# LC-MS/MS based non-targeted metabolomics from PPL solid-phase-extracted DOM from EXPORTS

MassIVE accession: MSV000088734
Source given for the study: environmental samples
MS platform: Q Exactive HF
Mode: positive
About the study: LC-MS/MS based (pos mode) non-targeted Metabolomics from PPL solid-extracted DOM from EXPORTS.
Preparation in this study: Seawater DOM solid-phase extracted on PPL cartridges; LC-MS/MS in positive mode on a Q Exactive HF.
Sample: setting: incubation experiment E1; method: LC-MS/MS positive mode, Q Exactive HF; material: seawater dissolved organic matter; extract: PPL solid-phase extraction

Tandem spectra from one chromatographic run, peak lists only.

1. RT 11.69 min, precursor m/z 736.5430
	74.097 <100.00>
	57.071 <12.46>
	495.266 <10.80>
	439.203 <6.49>
	551.328 <5.67>
	383.141 <4.05>

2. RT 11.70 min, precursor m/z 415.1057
	357.147 <100.00>
	80.948 <24.90>
	303.326 <7.48>
	398.172 <6.88>
	171.014 <5.76>
	251.988 <4.60>
	382.811 <4.38>
	153.072 <4.18>
	157.819 <4.17>

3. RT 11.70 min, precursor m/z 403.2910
	74.097 <100.00>
	217.092 <21.63>
	80.949 <15.77>
	183.163 <10.33>
	303.330 <7.35>
	82.945 <5.48>

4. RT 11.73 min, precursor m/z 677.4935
	74.097 <100.00>

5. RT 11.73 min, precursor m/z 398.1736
	357.147 <100.00>
	398.174 <11.00>
	303.342 <8.81>
	166.123 <6.57>
	368.711 <6.39>

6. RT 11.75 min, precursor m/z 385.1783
	385.183 <100.00>
	218.098 <31.21>
	218.073 <11.59>
	80.948 <10.03>
	293.350 <8.31>
	53.985 <7.71>

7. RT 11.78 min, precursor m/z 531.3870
	531.388 <100.00>
	357.147 <19.97>
	74.097 <10.10>
	80.948 <6.61>
	327.933 <5.68>

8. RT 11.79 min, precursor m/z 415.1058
	357.147 <100.00>
	80.948 <26.25>
	82.946 <6.40>
	398.175 <5.16>
	73.098 <4.02>

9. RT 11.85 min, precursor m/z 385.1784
	385.182 <100.00>
	53.912 <10.84>
	74.097 <9.94>
	80.948 <9.56>
	281.028 <9.24>
	52.973 <8.39>
	261.098 <8.32>
	59.926 <8.10>
	82.945 <7.89>

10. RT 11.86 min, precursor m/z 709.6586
	709.657 <100.00>
	218.055 <17.32>
	74.097 <11.90>
	303.318 <7.12>
	144.974 <4.42>
	520.117 <4.25>

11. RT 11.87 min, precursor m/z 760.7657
	142.159 <100.00>
	74.097 <12.67>
	217.156 <10.15>

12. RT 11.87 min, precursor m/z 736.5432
	74.097 <100.00>
	495.266 <10.76>
	57.071 <10.41>
	218.277 <9.08>
	551.327 <5.28>
	607.387 <4.91>
	383.141 <4.77>
	439.201 <4.69>

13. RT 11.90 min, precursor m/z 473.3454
	473.346 <100.00>
	74.097 <39.60>
	357.147 <31.59>
	80.949 <19.65>
	303.322 <9.55>
	307.730 <5.46>

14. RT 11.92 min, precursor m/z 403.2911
	74.097 <100.00>
	80.948 <12.23>
	218.113 <12.16>
	183.162 <6.60>
	82.945 <5.80>
	90.977 <4.79>

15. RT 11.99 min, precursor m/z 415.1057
	357.147 <100.00>
	80.948 <24.18>
	219.153 <9.23>
	82.945 <8.06>
	398.174 <4.69>
	89.895 <4.54>
	226.028 <4.22>

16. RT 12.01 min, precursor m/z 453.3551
	453.355 <100.00>
	385.180 <21.53>
	303.319 <14.43>
	74.097 <5.50>
	238.923 <4.60>
	303.356 <4.51>
	102.924 <4.11>
	63.072 <4.03>
	331.887 <3.78>

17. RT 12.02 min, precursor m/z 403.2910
	74.097 <100.00>
	80.949 <15.82>
	183.162 <7.28>
	82.945 <6.55>
	90.977 <5.72>

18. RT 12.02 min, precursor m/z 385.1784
	385.181 <100.00>
	303.328 <20.37>
	96.949 <8.59>
	124.084 <8.27>
	63.909 <6.97>
	79.869 <6.95>
	187.065 <6.86>
	51.051 <5.45>

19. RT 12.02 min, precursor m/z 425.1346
	357.147 <100.00>
	218.955 <10.00>

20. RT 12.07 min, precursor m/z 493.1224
	357.147 <100.00>
	74.097 <11.18>
	103.044 <6.04>
	60.938 <5.14>
	80.948 <5.03>
	261.924 <5.01>
	195.783 <4.70>
	272.744 <4.67>

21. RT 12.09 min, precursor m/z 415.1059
	357.147 <100.00>
	80.949 <25.22>
	82.945 <8.42>
	74.097 <6.48>
	303.329 <5.62>
	90.977 <4.69>
	398.174 <4.02>

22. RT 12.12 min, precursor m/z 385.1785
	385.184 <100.00>
	74.097 <59.50>
	303.320 <20.95>
	296.810 <11.60>
	210.796 <10.53>
	134.848 <10.26>
	288.951 <10.12>
	340.038 <10.11>
	272.752 <9.86>
	54.894 <9.52>

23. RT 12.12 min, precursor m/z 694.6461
	142.159 <100.00>
	278.247 <24.89>
	74.097 <22.23>
	90.977 <9.45>
	226.952 <9.30>
	404.387 <8.30>
	69.071 <6.57>
	233.227 <6.44>
	129.987 <6.11>
	64.978 <5.73>
	82.946 <5.08>
	158.964 <4.91>
	95.086 <4.68>
	310.276 <4.56>
	93.941 <4.53>
	218.920 <4.43>
	125.989 <4.24>

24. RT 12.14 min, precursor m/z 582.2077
	237.079 <100.00>
	74.097 <10.44>
	217.047 <10.19>
	223.064 <5.59>
	311.097 <4.17>

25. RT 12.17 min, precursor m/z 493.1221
	357.147 <100.00>
	218.070 <11.47>
	218.045 <10.74>
	303.329 <8.39>
	74.097 <7.75>
	398.170 <7.45>
	182.882 <5.70>
	433.257 <5.12>
	366.419 <4.82>

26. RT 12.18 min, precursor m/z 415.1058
	357.147 <100.00>
	80.949 <29.44>
	82.945 <11.67>
	171.014 <7.96>
	357.100 <7.54>
	195.765 <4.27>
	267.120 <4.15>

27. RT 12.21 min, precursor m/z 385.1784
	385.183 <100.00>
	74.097 <24.81>
	303.319 <12.47>
	80.948 <8.22>
	174.076 <7.85>
	188.983 <7.74>
	60.003 <6.45>

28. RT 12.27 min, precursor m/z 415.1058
	357.147 <100.00>
	80.948 <22.94>
	82.945 <11.76>
	74.097 <4.96>
	126.128 <4.73>

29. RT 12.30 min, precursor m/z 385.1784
	303.330 <100.00>
	74.097 <96.01>
	193.781 <70.62>
	115.950 <61.25>
	86.878 <53.69>

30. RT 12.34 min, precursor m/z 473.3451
	473.346 <100.00>
	74.097 <32.20>
	357.147 <27.12>
	80.948 <14.26>
	303.340 <11.41>
	303.306 <6.28>
	430.703 <5.90>
	336.659 <5.46>
	58.072 <5.21>

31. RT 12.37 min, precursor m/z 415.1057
	357.148 <100.00>
	80.949 <27.93>
	82.945 <10.74>
	90.977 <10.00>
	357.101 <7.48>
	303.311 <6.76>
	303.343 <6.19>
	388.671 <5.49>
	91.058 <4.86>
	171.831 <4.76>

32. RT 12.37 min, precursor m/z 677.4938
	74.097 <100.00>
	303.329 <12.85>
	357.148 <5.88>
	484.836 <5.06>
	556.415 <4.74>
	429.744 <4.54>
	647.563 <4.45>
	52.020 <4.39>
	409.175 <4.30>

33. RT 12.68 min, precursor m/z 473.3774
	74.097 <100.00>
	217.823 <47.13>
	357.148 <11.26>
	80.949 <10.83>
	313.326 <10.67>
	303.343 <9.12>
	64.978 <8.79>

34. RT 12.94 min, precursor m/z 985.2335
	985.232 <100.00>
	216.855 <23.39>
	91.058 <18.51>
	73.047 <14.58>
	167.056 <11.82>
	239.095 <11.00>
	300.063 <8.37>
	225.042 <8.36>
	361.028 <8.22>
	301.059 <8.12>
	216.880 <7.01>
	303.334 <6.53>
	299.061 <6.30>
	241.093 <5.85>
	168.056 <5.60>
	129.988 <5.43>
	621.098 <5.22>
	226.044 <4.99>

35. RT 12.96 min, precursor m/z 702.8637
	226.952 <100.00>
	90.977 <86.43>
	158.964 <73.44>
	129.988 <18.48>
	217.925 <16.76>
	371.161 <15.54>
	217.951 <13.72>
	156.175 <13.43>
	362.924 <9.05>
	80.949 <8.45>
	303.324 <7.03>
	402.827 <5.70>
	463.798 <5.69>
	654.157 <5.48>
	126.040 <5.25>

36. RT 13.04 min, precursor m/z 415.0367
	91.058 <100.00>
	344.976 <96.14>
	73.047 <60.94>
	114.074 <12.77>
	415.037 <12.55>
	367.992 <8.03>
	82.945 <4.57>

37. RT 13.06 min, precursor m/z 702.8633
	226.951 <100.00>
	90.977 <80.76>
	158.964 <68.41>
	129.988 <15.56>
	371.163 <7.71>
	265.961 <7.10>
	80.948 <6.81>
	156.174 <5.97>
	74.097 <5.14>
	242.158 <4.78>
	53.893 <4.29>
	208.981 <4.18>

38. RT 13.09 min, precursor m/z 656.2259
	237.079 <100.00>
	129.988 <16.08>
	74.097 <10.21>
	90.977 <9.91>
	80.948 <8.72>
	181.071 <7.67>
	82.946 <7.32>
	311.096 <6.51>
	216.922 <6.00>
	225.041 <5.46>
	133.043 <5.38>
	226.952 <5.11>
	223.063 <4.77>
	136.162 <4.67>

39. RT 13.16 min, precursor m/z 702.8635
	226.951 <100.00>
	90.977 <74.61>
	158.964 <59.86>
	129.988 <17.70>
	371.162 <7.87>
	80.948 <6.54>
	303.313 <5.03>
	362.925 <4.91>
	265.963 <4.31>

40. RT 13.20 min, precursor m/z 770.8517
	226.952 <100.00>
	90.977 <66.75>
	158.964 <62.30>
	216.961 <40.21>
	129.987 <15.45>
	371.163 <11.30>
	303.331 <9.86>
	362.925 <9.69>
	265.962 <6.42>
	55.924 <5.29>
	141.025 <5.18>
	239.924 <5.07>

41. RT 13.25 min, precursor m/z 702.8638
	226.952 <100.00>
	90.977 <74.07>
	158.964 <64.31>
	129.988 <16.92>
	303.340 <11.61>
	362.927 <6.65>
	265.963 <6.45>
	371.165 <4.94>
	439.150 <4.94>
	412.267 <4.81>
	80.949 <4.60>
	74.097 <4.45>

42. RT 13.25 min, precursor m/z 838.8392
	226.952 <100.00>
	90.977 <48.19>
	158.964 <46.61>
	217.799 <16.97>
	217.826 <15.95>
	362.924 <14.81>
	129.988 <12.42>
	265.962 <9.25>
	294.940 <7.87>
	303.324 <6.40>
	802.295 <5.96>
	197.975 <5.69>
	304.973 <5.57>
	367.993 <5.47>
	256.270 <5.43>
	97.075 <5.40>
	80.948 <5.25>
	497.161 <5.22>

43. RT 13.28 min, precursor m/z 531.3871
	531.387 <100.00>
	303.321 <7.77>
	59.042 <5.24>
	416.467 <4.91>
	221.088 <4.04>
	147.106 <3.60>

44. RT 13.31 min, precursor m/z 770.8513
	226.952 <100.00>
	90.977 <69.97>
	158.964 <59.13>
	129.988 <19.57>
	303.311 <13.33>
	371.162 <7.91>
	362.925 <7.57>
	720.654 <5.68>
	265.964 <5.61>
	304.971 <5.53>
	521.019 <4.94>
	106.113 <4.80>
	197.975 <4.36>
	104.938 <4.28>

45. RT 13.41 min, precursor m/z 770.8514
	226.951 <100.00>
	158.964 <61.96>
	90.977 <57.91>
	129.987 <15.98>
	74.097 <8.82>
	265.963 <4.64>
	261.093 <4.31>

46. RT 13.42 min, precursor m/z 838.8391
	226.952 <100.00>
	158.964 <55.03>
	90.977 <46.46>
	362.926 <16.47>
	129.988 <15.70>
	265.961 <7.29>
	511.952 <6.97>
	398.050 <6.22>
	78.012 <6.15>
	95.088 <5.65>
	80.948 <5.55>

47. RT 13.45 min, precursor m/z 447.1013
	311.126 <100.00>
	142.939 <33.23>
	217.192 <12.60>
	90.977 <8.44>
	352.152 <7.79>
	303.330 <4.21>
	311.085 <4.02>

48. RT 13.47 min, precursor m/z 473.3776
	74.097 <100.00>
	216.967 <67.37>
	303.337 <20.11>
	303.300 <10.72>
	303.854 <10.02>
	90.000 <9.99>
	323.306 <9.45>
	106.052 <9.30>
	197.995 <8.90>

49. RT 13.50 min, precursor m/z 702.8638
	226.951 <100.00>
	90.977 <77.05>
	158.964 <65.92>
	129.988 <13.57>
	362.925 <7.83>
	303.336 <6.84>
	226.976 <6.46>
	371.164 <5.81>
	265.962 <4.90>
	80.949 <4.66>

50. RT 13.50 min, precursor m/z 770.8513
	226.952 <100.00>
	158.964 <67.09>
	90.977 <64.26>
	129.988 <18.26>
	362.926 <9.33>
	265.962 <6.32>
	395.398 <5.80>
	503.350 <5.68>
	568.553 <5.12>
	648.038 <5.08>
	749.535 <4.86>
	544.367 <4.86>

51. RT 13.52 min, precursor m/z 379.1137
	311.126 <100.00>
	142.939 <51.27>
	216.864 <14.47>
	352.152 <6.07>
	90.977 <4.36>

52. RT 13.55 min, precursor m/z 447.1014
	311.126 <100.00>
	142.939 <34.23>
	90.977 <10.30>
	303.316 <9.22>
	352.153 <5.39>
	106.951 <4.76>

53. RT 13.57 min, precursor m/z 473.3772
	74.097 <100.00>
	181.056 <8.32>

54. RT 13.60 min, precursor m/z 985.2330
	985.233 <100.00>
	91.058 <15.67>
	73.047 <12.18>
	167.056 <10.55>
	301.059 <9.51>
	299.061 <6.87>
	239.096 <6.68>
	300.064 <5.54>
	361.027 <5.46>
	225.043 <5.23>
	303.330 <4.32>
	302.059 <4.23>
	240.097 <4.11>
	360.031 <3.87>
	362.027 <3.57>
	241.093 <3.32>
	227.041 <3.26>
	226.953 <3.02>

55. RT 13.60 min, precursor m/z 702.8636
	226.952 <100.00>
	90.977 <60.40>
	158.964 <56.98>
	129.988 <13.26>
	371.163 <7.13>
	362.927 <4.61>

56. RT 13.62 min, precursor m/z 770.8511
	226.952 <100.00>
	90.977 <65.72>
	158.964 <56.88>
	129.988 <12.63>
	362.926 <8.14>
	265.963 <7.98>
	371.164 <7.48>
	255.934 <5.07>
	463.128 <4.32>
	270.827 <4.05>

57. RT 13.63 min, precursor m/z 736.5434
	74.097 <100.00>
	216.997 <19.15>
	57.071 <10.38>
	495.264 <9.31>
	439.203 <6.06>
	303.318 <5.31>
	551.324 <4.55>

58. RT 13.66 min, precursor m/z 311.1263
	142.939 <100.00>
	311.127 <41.46>
	216.962 <12.68>
	303.325 <4.01>

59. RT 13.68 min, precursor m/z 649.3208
	649.317 <100.00>
	529.372 <29.20>
	477.913 <5.08>
	561.801 <4.94>
	263.939 <4.46>
	241.977 <4.27>
	59.974 <4.01>

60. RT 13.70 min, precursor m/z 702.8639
	226.952 <100.00>
	90.977 <76.81>
	158.964 <71.92>
	129.988 <14.00>
	265.961 <6.12>
	371.164 <5.78>

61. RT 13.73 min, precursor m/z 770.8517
	226.951 <100.00>
	90.977 <63.43>
	158.964 <56.10>
	129.988 <14.64>
	303.349 <7.87>
	362.927 <7.59>
	265.962 <6.29>
	303.310 <6.21>
	371.160 <5.20>
	80.948 <4.36>
	175.973 <4.34>

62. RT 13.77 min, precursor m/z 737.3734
	737.373 <100.00>
	617.426 <22.44>
	74.097 <20.80>
	218.903 <9.99>
	64.978 <4.79>
	81.929 <3.68>
	57.071 <3.39>
	486.946 <3.35>
	675.156 <3.11>
	101.134 <2.89>

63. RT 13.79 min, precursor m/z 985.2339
	985.233 <100.00>
	91.058 <13.87>
	73.047 <10.36>
	167.055 <9.12>
	299.061 <8.01>
	301.061 <5.82>
	225.044 <4.49>
	362.029 <4.33>
	239.095 <4.15>
	361.026 <4.06>
	240.096 <4.02>
	300.064 <3.80>
	360.029 <3.70>
	114.074 <3.67>
	129.988 <3.63>
	241.094 <3.61>
	359.028 <3.41>
	265.963 <2.95>

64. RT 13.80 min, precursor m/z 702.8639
	226.952 <100.00>
	90.977 <66.70>
	158.964 <63.43>
	129.988 <15.31>
	265.961 <4.90>
	371.163 <4.55>
	294.940 <4.10>

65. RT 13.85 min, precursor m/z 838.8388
	226.952 <100.00>
	158.964 <50.98>
	90.977 <40.31>
	362.925 <19.49>
	129.988 <15.95>
	303.316 <11.27>
	265.963 <10.81>
	294.939 <7.18>
	80.948 <6.65>
	303.349 <6.02>
	795.436 <5.64>
	402.714 <5.63>
	119.123 <5.14>

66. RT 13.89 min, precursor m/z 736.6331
	736.633 <100.00>
	74.097 <40.97>
	457.378 <35.64>
	455.360 <27.78>
	495.265 <4.59>
	149.124 <3.71>
	470.245 <3.49>
	395.382 <3.36>
	90.861 <3.16>
	77.100 <3.15>
	54.048 <2.96>
	149.137 <2.96>

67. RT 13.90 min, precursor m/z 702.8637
	226.951 <100.00>
	90.977 <73.19>
	158.964 <61.82>
	129.988 <12.00>
	362.925 <5.67>
	226.926 <5.19>

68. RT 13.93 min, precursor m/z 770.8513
	226.952 <100.00>
	90.977 <72.36>
	158.964 <59.08>
	129.988 <14.50>
	303.325 <13.13>
	362.925 <7.68>
	265.963 <6.51>
	294.939 <6.20>
	304.977 <4.12>

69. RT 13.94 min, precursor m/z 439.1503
	98.919 <100.00>
	371.163 <76.71>
	90.977 <40.80>
	106.951 <20.72>
	234.893 <11.92>
	96.922 <11.57>
	82.945 <8.75>
	158.964 <8.65>
	174.938 <7.59>
	80.948 <6.40>
	108.949 <6.09>
	303.313 <4.43>
	168.941 <4.30>

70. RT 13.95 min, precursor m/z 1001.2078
	90.977 <100.00>
	226.952 <65.38>
	158.964 <38.96>
	272.944 <30.00>
	216.923 <28.17>
	80.948 <24.22>
	217.181 <20.24>
	204.957 <14.81>
	274.943 <10.31>
	273.947 <7.04>
	340.932 <6.32>
	306.898 <5.53>
	408.915 <4.45>

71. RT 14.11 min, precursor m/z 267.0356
	73.047 <100.00>
	91.058 <92.69>
	229.001 <38.04>
	252.983 <29.86>
	267.035 <21.98>
	265.021 <20.66>
	227.023 <14.61>
	251.005 <8.46>
	247.011 <7.77>
	211.027 <6.76>
	114.073 <6.67>
	93.029 <5.33>
	136.924 <5.33>

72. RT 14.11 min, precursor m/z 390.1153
	283.030 <100.00>
	285.046 <63.72>
	301.041 <12.06>
	267.000 <7.08>
	285.011 <6.50>
	269.013 <5.61>
	283.065 <5.13>

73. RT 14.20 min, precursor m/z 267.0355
	73.047 <100.00>
	91.058 <93.77>
	229.002 <37.94>
	252.984 <25.59>
	265.019 <22.16>
	267.035 <19.90>
	227.023 <11.10>
	251.003 <7.14>
	211.028 <5.90>
	225.044 <5.34>
	247.012 <4.90>

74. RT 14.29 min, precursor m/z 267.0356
	73.047 <100.00>
	91.058 <96.28>
	229.002 <37.49>
	252.983 <28.37>
	265.020 <23.39>
	267.035 <20.98>
	227.023 <10.43>
	251.004 <7.59>
	225.043 <7.43>
	211.026 <7.29>
	247.012 <6.04>
	114.074 <5.38>
	248.990 <5.15>
